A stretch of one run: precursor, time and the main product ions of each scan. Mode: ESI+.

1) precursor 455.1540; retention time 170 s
{"ions": [[207.099,66],[351.151,42],[369.153,362],[370.157,77],[411.163,848],[412.166,210],[413.189,40],[455.154,999]]}

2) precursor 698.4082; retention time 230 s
{"ions": [[132.103,52],[183.151,120],[198.124,109],[211.145,212],[212.154,47],[226.121,376],[229.121,48],[230.115,81],[231.174,47],[240.100,35],[258.114,149],[321.192,57],[327.174,33],[339.206,191],[340.148,36],[340.203,61],[355.162,366],[356.164,64],[357.175,127],[426.242,55],[437.211,32],[440.251,95],[451.222,46],[454.230,348],[455.235,65],[468.247,498],[469.248,65],[470.261,88],[539.316,162],[540.317,60],[567.313,476],[568.308,175],[585.329,416],[586.327,107],[587.325,46],[698.407,999]]}

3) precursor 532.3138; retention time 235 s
{"ions": [[141.104,66],[166.089,35],[169.098,80],[171.151,319],[199.145,258],[263.140,999],[264.146,153],[334.176,178],[335.182,59]]}

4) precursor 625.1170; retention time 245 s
{"ions": [[331.953,15],[393.972,25],[413.977,18],[415.972,22],[455.988,25],[475.993,31],[477.990,50],[540.005,124],[541.009,17],[558.016,43],[622.028,999],[623.032,210]]}

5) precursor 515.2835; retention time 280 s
{"ions": [[353.230,999],[354.234,173],[355.234,48],[387.211,21],[515.284,233]]}

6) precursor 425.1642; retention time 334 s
{"ions": [[122.074,99],[124.088,591],[125.091,34],[181.089,102],[186.033,239],[187.039,31],[195.105,379],[196.113,432],[197.117,87],[198.131,80],[204.045,652],[205.043,43],[206.039,66],[223.099,52],[224.108,859],[225.113,135],[228.102,37],[238.125,153],[239.132,295],[240.139,200],[242.118,152],[254.118,498],[255.091,328],[255.120,122],[256.095,33],[270.113,999],[271.117,168],[272.119,36],[302.088,37],[317.172,34],[319.195,36],[359.186,51],[361.203,56],[425.164,422]]}

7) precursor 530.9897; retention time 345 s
{"ions": [[88.023,225],[184.076,34],[255.007,43],[276.991,999],[277.994,172],[278.988,105],[279.986,27]]}

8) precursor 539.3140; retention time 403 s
{"ions": [[86.100,73],[104.108,70],[109.103,52],[146.983,999],[175.149,51],[184.074,57],[212.049,47],[337.274,772],[338.277,131],[359.255,70],[483.250,500],[484.253,162]]}

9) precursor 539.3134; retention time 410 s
{"ions": [[86.099,43],[104.108,211],[146.983,193],[164.996,40],[184.074,93],[224.108,62],[337.275,193],[483.249,999],[484.258,119],[502.327,43],[537.301,113]]}

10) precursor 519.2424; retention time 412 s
{"ions": [[104.108,75],[160.077,125],[180.082,71],[184.075,550],[197.085,175],[198.092,74],[204.044,114],[206.098,179],[207.104,110],[210.091,106],[220.113,170],[221.082,71],[221.120,70],[222.091,183],[224.107,70],[234.093,81],[236.105,179],[248.108,427],[248.146,143],[249.115,107],[260.105,92],[261.116,87],[262.124,728],[263.127,215],[264.176,88],[274.122,112],[276.138,122],[276.174,85],[277.181,94],[290.192,118],[304.173,63],[332.202,999],[333.208,576],[334.216,129],[455.280,178],[519.242,232]]}

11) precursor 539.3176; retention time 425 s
{"ions": [[124.088,24],[197.085,48],[204.043,39],[207.105,24],[210.093,21],[222.092,40],[236.110,42],[248.110,53],[262.123,95],[263.127,22],[275.135,32],[276.141,41],[290.189,27],[332.203,170],[333.209,99],[455.280,46],[519.244,82],[539.320,999]]}

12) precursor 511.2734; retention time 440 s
{"ions": [[104.107,136],[124.086,43],[156.009,60],[184.075,591],[204.044,105],[233.191,999],[234.194,235],[279.092,125],[327.289,30],[328.288,39],[492.345,46],[511.274,261]]}

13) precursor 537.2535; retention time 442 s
{"ions": [[106.067,450],[107.068,70],[120.047,182],[124.087,503],[130.065,63],[157.100,58],[162.057,190],[170.029,80],[184.073,65],[186.023,663],[187.026,95],[193.093,61],[204.046,799],[205.094,62],[206.096,124],[218.095,60],[220.113,72],[225.116,170],[227.131,716],[228.133,172],[248.108,54],[291.093,999],[292.093,145],[322.222,54],[332.202,81],[334.217,68],[348.192,104],[519.242,647],[520.244,176]]}

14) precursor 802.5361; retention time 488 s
{"ions": [[86.099,36],[121.102,48],[135.117,22],[146.983,850],[148.992,20],[149.131,22],[184.070,28],[463.225,37],[465.236,42],[500.315,28],[502.331,69],[524.312,21],[597.489,236],[598.488,144],[619.470,815],[620.476,402],[621.476,103],[743.463,704],[744.465,400],[745.464,116],[746.471,21],[800.518,25],[802.536,999]]}

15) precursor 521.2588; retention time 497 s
{"ions": [[92.051,54],[106.067,647],[120.045,340],[122.062,199],[124.088,858],[125.092,131],[130.066,77],[162.057,195],[168.013,87],[170.028,999],[180.087,57],[181.087,55],[186.033,265],[193.091,77],[194.099,101],[204.045,894],[205.050,66],[208.115,83],[222.092,108],[223.095,66],[225.115,156],[227.131,917],[228.133,184],[235.099,54],[291.093,779],[292.095,152],[334.220,55],[350.216,137],[351.218,61],[521.258,953]]}

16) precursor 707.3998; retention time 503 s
{"ions": [[563.496,13],[707.397,999]]}

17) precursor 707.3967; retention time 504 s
{"ions": [[184.074,40],[707.396,999]]}

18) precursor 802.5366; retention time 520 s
{"ions": [[86.098,83],[135.119,19],[146.983,979],[147.118,19],[147.984,28],[164.993,46],[184.073,33],[261.225,22],[263.236,37],[437.206,20],[463.223,36],[500.314,46],[522.292,20],[597.486,298],[598.490,113],[599.502,34],[619.470,796],[620.472,365],[621.473,59],[675.374,32],[715.406,34],[716.404,21],[743.462,721],[744.468,373],[745.472,99],[746.471,20],[802.536,999]]}

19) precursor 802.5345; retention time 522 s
{"ions": [[86.098,82],[146.983,829],[147.986,29],[164.994,30],[184.073,59],[261.217,30],[415.279,23],[463.225,44],[465.241,48],[500.314,49],[502.334,53],[524.309,23],[597.489,322],[598.491,172],[599.508,42],[617.451,29],[619.469,930],[620.474,411],[621.477,109],[743.462,738],[744.464,355],[745.464,83],[802.536,999]]}

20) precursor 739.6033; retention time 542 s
{"ions": [[93.072,11],[109.104,12],[121.101,24],[123.121,11],[149.134,11],[184.074,999],[185.076,32],[195.005,11],[263.238,32],[304.261,18],[306.281,307],[307.285,59],[308.295,11],[335.260,10],[337.273,38],[381.300,14],[571.478,50],[572.476,14],[595.469,24],[597.487,37],[598.487,31],[599.502,551],[600.505,184],[601.513,42]]}

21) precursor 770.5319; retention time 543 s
{"ions": [[95.086,20],[125.000,31],[165.130,14],[184.074,999],[185.076,56],[231.161,26],[239.239,28],[257.189,20],[275.199,24],[289.253,18],[313.276,50],[317.248,327],[318.253,56],[335.258,16],[337.272,16],[355.263,76],[356.268,19],[360.289,43],[373.275,462],[374.278,125],[375.284,23],[391.283,63],[392.285,20],[597.489,50],[598.496,15],[625.515,16],[626.522,43],[627.529,26],[629.515,876],[630.518,383],[631.521,109],[632.526,15],[647.487,16],[727.494,21],[768.557,89],[770.538,42]]}

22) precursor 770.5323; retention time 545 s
{"ions": [[99.081,19],[107.086,15],[149.134,17],[165.129,19],[184.074,999],[185.077,100],[231.162,15],[239.237,23],[240.243,17],[257.190,32],[275.201,49],[289.253,40],[313.277,45],[314.278,18],[317.249,406],[318.252,87],[319.261,17],[335.261,25],[355.264,71],[356.268,40],[360.291,73],[361.293,22],[373.275,530],[374.279,170],[375.280,23],[391.286,70],[393.301,19],[454.294,22],[597.488,26],[626.518,40],[629.515,987],[630.518,452],[631.521,114],[727.496,18],[768.552,84],[770.530,29]]}

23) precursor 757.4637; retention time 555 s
{"ions": [[95.087,40],[109.103,56],[121.102,43],[123.115,64],[125.003,48],[137.059,216],[138.066,49],[184.074,999],[203.176,52],[231.176,67],[249.183,169],[277.180,805],[278.186,198],[315.260,51],[337.275,107],[351.221,52],[393.299,39],[457.239,48],[571.470,143],[573.486,81],[574.494,47],[613.447,681],[613.521,551],[614.412,56],[614.454,370],[614.523,259],[615.494,42],[631.462,60],[754.540,64]]}

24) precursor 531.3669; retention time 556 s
{"ions": [[105.071,15],[195.097,45],[229.145,11],[251.124,16],[337.273,17],[529.408,999],[531.366,307]]}

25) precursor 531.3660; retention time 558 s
{"ions": [[105.069,70],[133.101,55],[195.101,119],[209.135,81],[529.408,512],[531.366,999]]}

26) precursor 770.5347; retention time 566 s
{"ions": [[86.098,11],[125.001,20],[149.133,10],[184.074,999],[185.077,47],[195.001,15],[239.237,20],[257.189,21],[275.198,17],[282.283,17],[289.255,17],[313.274,32],[317.248,149],[318.255,33],[355.265,33],[360.291,36],[373.275,209],[374.279,60],[391.287,30],[587.502,11],[629.514,357],[630.516,172],[631.522,32],[768.552,95],[770.541,27]]}

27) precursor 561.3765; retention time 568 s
{"ions": [[225.110,186],[226.111,24],[281.142,22],[281.291,21],[282.280,67],[299.305,38],[310.311,106],[311.319,24],[327.335,21],[337.279,25],[338.282,22],[558.379,23],[559.395,22],[559.518,49],[561.376,999]]}

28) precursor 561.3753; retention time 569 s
{"ions": [[225.111,155],[281.137,134],[281.296,51],[282.281,134],[299.304,52],[309.323,49],[310.311,115],[559.428,41],[559.509,60],[561.376,999]]}

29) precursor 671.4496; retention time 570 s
{"ions": [[109.103,5],[277.178,9],[313.270,5],[317.209,9],[335.185,263],[335.255,7],[336.187,42],[337.276,20],[338.279,6],[391.210,151],[392.211,39],[573.486,19],[574.495,7],[575.505,6],[668.356,7],[669.368,6],[669.468,37],[671.449,999]]}

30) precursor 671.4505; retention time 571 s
{"ions": [[227.129,43],[239.236,44],[261.224,71],[313.278,44],[317.210,48],[335.184,217],[336.188,67],[391.211,110],[415.237,39],[573.493,194],[574.488,61],[575.499,58],[669.407,52],[669.469,121],[671.450,999]]}

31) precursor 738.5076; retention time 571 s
{"ions": [[95.086,34],[109.103,60],[120.966,342],[123.115,36],[135.118,36],[137.135,30],[145.994,58],[149.136,57],[164.009,999],[165.012,34],[184.074,145],[263.239,74],[265.251,38],[306.278,193],[307.279,35],[337.275,37],[339.298,36],[415.226,59],[433.242,46],[439.219,85],[440.226,31],[571.470,76],[575.505,660],[576.512,209],[577.515,71],[597.486,779],[598.490,361],[599.503,394],[600.506,131],[601.518,960],[602.524,165],[695.462,505],[696.469,241],[697.459,46],[735.599,47],[738.505,757]]}

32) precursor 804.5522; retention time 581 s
{"ions": [[81.071,18],[86.097,82],[123.121,17],[133.106,17],[146.983,906],[149.136,17],[164.993,49],[175.148,16],[184.074,97],[263.242,39],[439.222,21],[465.237,86],[466.238,18],[502.329,24],[524.320,19],[599.502,278],[600.511,119],[601.511,17],[620.474,15],[621.485,771],[622.491,308],[623.493,64],[624.509,14],[743.461,21],[745.478,719],[746.485,313],[747.487,120],[802.535,22],[804.551,999]]}

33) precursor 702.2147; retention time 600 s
{"ions": [[149.045,66],[167.056,81],[207.031,45],[223.065,344],[224.066,75],[225.042,164],[227.042,59],[266.997,76],[281.052,160],[283.054,57],[285.010,348],[286.009,50],[287.009,51],[297.081,83],[298.079,58],[299.064,500],[300.065,114],[301.061,128],[341.018,93],[342.027,57],[355.071,999],[356.071,346],[357.065,154],[359.030,402],[360.029,124],[361.030,85],[371.101,282],[372.104,89],[373.083,83],[429.088,214],[430.091,76],[431.083,85],[445.122,77],[446.124,41],[563.508,47],[575.501,61]]}

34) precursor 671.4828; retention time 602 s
{"ions": [[149.135,41],[173.024,36],[239.239,30],[261.222,110],[263.240,26],[313.273,59],[335.219,152],[335.260,31],[336.223,38],[337.236,42],[391.243,106],[392.251,48],[393.258,32],[573.489,178],[574.494,117],[575.513,59],[669.470,75],[671.487,999]]}

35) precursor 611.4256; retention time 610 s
{"ions": [[149.000,43],[609.339,38],[611.422,999]]}

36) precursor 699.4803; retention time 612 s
{"ions": [[81.071,7],[95.088,11],[109.102,9],[121.104,7],[123.119,8],[151.145,7],[165.166,7],[175.149,9],[245.230,7],[261.219,13],[263.240,24],[264.242,8],[337.273,27],[338.281,9],[339.285,10],[363.216,249],[364.219,57],[419.242,167],[420.249,41],[421.245,8],[446.354,8],[575.507,13],[598.476,8],[599.505,101],[600.508,53],[601.520,14],[602.521,9],[696.573,12],[699.481,999]]}

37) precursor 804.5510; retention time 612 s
{"ions": [[86.098,81],[125.086,53],[146.983,999],[164.992,82],[184.076,76],[265.253,42],[524.203,79],[573.487,172],[574.493,98],[599.504,453],[600.512,218],[621.487,924],[622.490,415],[745.476,743],[746.481,400],[747.484,73],[804.552,786]]}

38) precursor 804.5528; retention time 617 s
{"ions": [[146.982,699],[184.072,137],[573.485,85],[574.484,80],[599.506,363],[600.504,109],[621.486,568],[622.487,222],[623.494,87],[745.477,655],[746.481,243],[747.491,78],[804.550,999]]}

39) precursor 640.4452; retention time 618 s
{"ions": [[277.182,63],[283.268,58],[311.299,62],[640.446,999]]}

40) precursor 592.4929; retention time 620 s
{"ions": [[310.312,102],[589.428,64],[592.491,999]]}

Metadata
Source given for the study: food metagenome
Acquired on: maXis
This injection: food source: plant; material: fennel; method: C18 reverse phase, positive ESI, maXis Impact HD; extract: ethanol-water (19:1)
Title: GFOP - Food - Italy - Italy plate2
Accession: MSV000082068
